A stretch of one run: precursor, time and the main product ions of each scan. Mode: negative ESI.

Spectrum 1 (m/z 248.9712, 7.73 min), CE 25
248.9713 -- 100
112.9838 -- 65
180.9104 -- 15
136.9082 -- 2

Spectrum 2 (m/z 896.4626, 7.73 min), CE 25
828.4733 -- 100
391.2254 -- 25
518.2461 -- 25
255.2308 -- 24
152.9942 -- 20
741.4456 -- 15
896.4647 -- 14
327.2307 -- 9
616.9333 -- 6
548.2758 -- 6
146.0580 -- 5

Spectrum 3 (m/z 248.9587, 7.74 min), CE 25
112.9838 -- 100
180.9105 -- 22
136.9082 -- 2

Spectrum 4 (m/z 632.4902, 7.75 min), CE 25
632.4903 -- 100
307.1288 -- 4
356.3129 -- 4
122.1030 -- 4

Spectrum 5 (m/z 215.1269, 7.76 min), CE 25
215.0079 -- 100
215.0572 -- 1
214.9592 -- 1
215.1263 -- 1
214.9690 -- 1
215.0469 -- 1

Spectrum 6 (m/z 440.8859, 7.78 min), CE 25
304.9118 -- 100
174.9543 -- 80
158.9772 -- 13
205.0726 -- 8
197.2032 -- 8
349.8479 -- 7
408.3056 -- 7

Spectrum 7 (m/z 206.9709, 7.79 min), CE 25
162.9810 -- 100
206.9708 -- 43
118.9912 -- 15
121.0279 -- 5
161.0439 -- 5
164.8935 -- 2
138.9991 -- 2

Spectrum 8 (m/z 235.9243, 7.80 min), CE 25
103.9186 -- 100
168.0263 -- 100
190.9266 -- 24
87.9236 -- 19
146.9371 -- 17
126.2140 -- 15
123.9445 -- 11
208.9067 -- 11
157.2416 -- 9
177.6415 -- 9

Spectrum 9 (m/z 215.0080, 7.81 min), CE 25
215.0079 -- 100
215.0571 -- 1
215.1258 -- 1
215.0468 -- 1

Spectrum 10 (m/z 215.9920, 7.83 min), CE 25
215.9914 -- 100
144.0071 -- 2

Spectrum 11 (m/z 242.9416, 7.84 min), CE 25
174.9542 -- 100
146.9593 -- 29

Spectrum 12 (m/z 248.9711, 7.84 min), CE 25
248.9714 -- 100
112.9838 -- 54
180.9101 -- 11
136.9083 -- 1

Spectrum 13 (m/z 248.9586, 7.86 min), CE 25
112.9839 -- 100
180.9104 -- 26
136.9078 -- 2

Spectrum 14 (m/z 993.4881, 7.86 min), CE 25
857.5135 -- 100
303.2315 -- 18
255.2318 -- 13
241.0101 -- 12
553.2731 -- 11
391.2202 -- 10
152.9939 -- 5
315.0478 -- 3
857.3182 -- 3
222.9993 -- 3
601.2765 -- 2
297.0361 -- 2
639.2612 -- 2

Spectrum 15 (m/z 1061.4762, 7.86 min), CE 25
857.5144 -- 100
330.9796 -- 22
398.9660 -- 15
303.2303 -- 12
241.0108 -- 12
391.2222 -- 11
255.2308 -- 10
553.2728 -- 8
262.9920 -- 4
315.0479 -- 4
465.3826 -- 3
310.8885 -- 3
229.8440 -- 3
416.2737 -- 3
983.2859 -- 3
400.9254 -- 3
343.2340 -- 2
148.1724 -- 2

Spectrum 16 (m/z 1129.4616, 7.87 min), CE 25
857.5137 -- 100
398.9657 -- 60
330.9778 -- 37
227.8820 -- 22
303.2316 -- 12
391.2237 -- 12
881.4393 -- 10
168.0337 -- 9
262.9917 -- 9
370.0912 -- 9
101.9324 -- 7
86.9902 -- 7
85.9800 -- 7
166.0356 -- 7

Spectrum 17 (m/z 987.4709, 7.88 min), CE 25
417.0084 -- 100
398.9985 -- 32
655.2358 -- 32
371.0038 -- 21
609.2291 -- 13
657.2237 -- 12
703.2389 -- 12
236.9455 -- 12

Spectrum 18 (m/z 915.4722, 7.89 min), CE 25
857.5134 -- 100
241.0097 -- 19
255.2314 -- 14
303.2309 -- 13
227.8342 -- 10
391.2241 -- 10
223.0000 -- 8
326.3568 -- 8
350.2055 -- 7
144.8919 -- 6
75.9963 -- 5
75.9911 -- 5
85.1080 -- 5

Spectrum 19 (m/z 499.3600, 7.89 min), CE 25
125.0954 -- 100
255.2317 -- 87
261.1335 -- 46
243.1233 -- 44
187.0961 -- 43
499.3571 -- 41
294.8886 -- 22
181.8634 -- 8
291.0627 -- 7

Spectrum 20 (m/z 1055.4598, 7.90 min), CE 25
392.9498 -- 100
324.9623 -- 97
417.0104 -- 80
398.9986 -- 47
655.2348 -- 43
720.3979 -- 43
740.3840 -- 36
522.2457 -- 32

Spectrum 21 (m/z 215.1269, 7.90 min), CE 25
215.0079 -- 100
214.9580 -- 1
215.1259 -- 1

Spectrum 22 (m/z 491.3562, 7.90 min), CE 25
390.2680 -- 100
336.6744 -- 99
124.0192 -- 98
256.8456 -- 94
415.9735 -- 94
264.3264 -- 94
192.2389 -- 90
91.8708 -- 90
154.8529 -- 89
195.0675 -- 89
89.9184 -- 89
423.6661 -- 88
373.0953 -- 87
109.1283 -- 86
194.1099 -- 85
377.7286 -- 85
244.9572 -- 84
183.1132 -- 84
326.9646 -- 84
207.2024 -- 83
226.1805 -- 83
410.1671 -- 83
178.0924 -- 82
95.8942 -- 81
307.3535 -- 81
367.4526 -- 80
264.1497 -- 79
124.8729 -- 79

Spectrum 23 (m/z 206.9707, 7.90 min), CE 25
162.9810 -- 100
206.9708 -- 47
118.9913 -- 17
161.0436 -- 6
121.0279 -- 4

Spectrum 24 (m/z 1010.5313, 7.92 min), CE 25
112.9838 -- 100
858.5047 -- 12
857.4908 -- 11
264.0571 -- 9
168.0282 -- 9
643.5609 -- 9
240.1031 -- 9

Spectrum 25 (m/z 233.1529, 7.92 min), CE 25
233.1530 -- 100
159.0643 -- 32
164.9236 -- 26
97.0641 -- 13
188.9410 -- 9
116.9193 -- 7
165.0391 -- 6
136.9304 -- 5
186.9447 -- 4
100.9244 -- 4
190.8013 -- 3
119.0318 -- 3
164.8837 -- 3
144.9500 -- 3

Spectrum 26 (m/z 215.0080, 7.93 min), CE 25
215.0079 -- 100
215.0561 -- 1
214.9580 -- 1

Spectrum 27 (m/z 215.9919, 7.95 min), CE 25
215.9918 -- 100
144.0074 -- 3

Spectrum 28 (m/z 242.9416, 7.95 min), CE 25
174.9542 -- 100
146.9593 -- 27
110.0231 -- 2

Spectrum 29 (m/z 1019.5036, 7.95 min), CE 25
883.5289 -- 100
303.2297 -- 18
241.0087 -- 17
281.2472 -- 15
579.2881 -- 11
417.2384 -- 11
883.3303 -- 5
230.8874 -- 5
222.9986 -- 4
710.1045 -- 3
589.0087 -- 3
110.9298 -- 3
366.3229 -- 3
99.9117 -- 3

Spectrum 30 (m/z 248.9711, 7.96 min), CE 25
248.9714 -- 100
112.9839 -- 49
180.9106 -- 12
136.9077 -- 2

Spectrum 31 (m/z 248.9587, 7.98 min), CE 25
112.9838 -- 100
180.9102 -- 22
136.9082 -- 3

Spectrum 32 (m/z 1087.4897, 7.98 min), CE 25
883.5317 -- 100
398.9663 -- 19
330.9782 -- 14
281.2469 -- 13
303.2302 -- 10
241.0097 -- 9
417.2382 -- 8
262.9905 -- 8
579.2878 -- 6
577.9072 -- 6
434.2760 -- 6
259.8089 -- 5
135.8611 -- 5

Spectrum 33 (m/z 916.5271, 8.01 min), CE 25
112.9839 -- 100
228.9752 -- 9
144.8927 -- 9
455.0313 -- 8
179.0994 -- 8
232.9558 -- 7

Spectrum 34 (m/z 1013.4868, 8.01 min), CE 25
417.0095 -- 100
398.9993 -- 29
266.7618 -- 19
388.8007 -- 19
767.0828 -- 19
93.9173 -- 18

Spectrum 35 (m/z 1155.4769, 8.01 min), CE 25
883.5354 -- 100
398.9671 -- 70
330.9789 -- 40
839.4184 -- 25
154.9985 -- 20
173.9133 -- 19
353.0394 -- 18
81.0977 -- 18

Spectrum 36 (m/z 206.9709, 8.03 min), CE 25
162.9810 -- 100
206.9709 -- 43
118.9912 -- 14
121.0277 -- 5
161.0439 -- 5

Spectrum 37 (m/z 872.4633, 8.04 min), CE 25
804.4755 -- 100
391.2211 -- 26
255.2303 -- 25
872.4589 -- 19
518.2435 -- 18
152.9937 -- 14
303.2295 -- 9
717.4377 -- 8
566.2477 -- 7
229.8990 -- 7
262.0099 -- 5
235.2166 -- 4

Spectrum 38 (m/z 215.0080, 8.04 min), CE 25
215.0079 -- 100
215.1263 -- 1
215.0575 -- 1

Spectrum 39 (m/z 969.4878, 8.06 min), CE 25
833.5133 -- 100
241.0099 -- 12
553.2748 -- 12
279.2314 -- 11
391.2223 -- 10
255.2310 -- 8
447.0821 -- 4
83.8934 -- 4
671.0082 -- 4
212.9633 -- 4
303.8845 -- 4

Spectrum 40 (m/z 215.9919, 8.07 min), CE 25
215.9918 -- 100
144.0071 -- 2

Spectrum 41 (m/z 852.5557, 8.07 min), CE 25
255.2313 -- 100
171.1007 -- 93
201.1114 -- 50
125.0954 -- 47
634.4036 -- 15
187.0954 -- 13
480.3047 -- 12
157.1213 -- 11
168.0420 -- 8
664.4144 -- 7
224.0664 -- 7
288.7419 -- 4
454.1710 -- 4
231.0470 -- 4
330.9301 -- 4
199.1317 -- 3
140.1374 -- 3

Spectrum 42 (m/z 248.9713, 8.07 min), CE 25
248.9713 -- 100
112.9838 -- 82
180.9106 -- 17
136.9077 -- 2

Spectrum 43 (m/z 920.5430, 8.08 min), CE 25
112.9838 -- 100
301.5493 -- 21
78.6647 -- 10
197.2001 -- 8
187.0330 -- 8

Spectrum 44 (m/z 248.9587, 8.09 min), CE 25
112.9839 -- 100
180.9106 -- 18
136.9081 -- 4

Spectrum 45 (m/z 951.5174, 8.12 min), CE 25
883.5305 -- 100
303.2297 -- 22
241.0093 -- 15
281.2454 -- 15
579.2893 -- 10
417.2405 -- 8
182.8959 -- 7
77.0241 -- 6
94.9786 -- 6
110.9273 -- 6

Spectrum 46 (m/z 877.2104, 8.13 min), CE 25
223.0271 -- 100
165.0386 -- 63
91.0205 -- 52
816.5327 -- 27
303.2328 -- 26
239.0574 -- 26
615.5298 -- 23
183.8877 -- 23
96.9583 -- 23
204.8402 -- 22

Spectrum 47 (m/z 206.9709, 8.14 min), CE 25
162.9810 -- 100
206.9710 -- 47
118.9911 -- 16
121.0277 -- 5
161.0440 -- 4
164.8940 -- 3

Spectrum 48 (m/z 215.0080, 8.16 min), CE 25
215.0079 -- 100
214.9580 -- 1
215.0562 -- 1

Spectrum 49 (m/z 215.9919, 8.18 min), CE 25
215.9915 -- 100
144.0070 -- 2

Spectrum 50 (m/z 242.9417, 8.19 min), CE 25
174.9542 -- 100
146.9593 -- 27
110.0232 -- 3
225.1487 -- 2

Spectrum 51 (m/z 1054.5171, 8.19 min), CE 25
112.9838 -- 100
180.9713 -- 11
248.9591 -- 7
248.8984 -- 4
136.9083 -- 4
180.8979 -- 3
928.8270 -- 3
234.9998 -- 3

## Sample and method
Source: Mus musculus
MS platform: Thermo Q Exactive Plus Orbitrap
Run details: method: negative mode, reversed phase C18; time: 16 weeks; genotype: LBP overexpression knock-in (LBP KI/KI); treatment: high-fat diet; material: liver; chromatography: Reversed phase; ACQUITY UPLC CSH C18 (100 x 2.1mm,1.7um)
Title: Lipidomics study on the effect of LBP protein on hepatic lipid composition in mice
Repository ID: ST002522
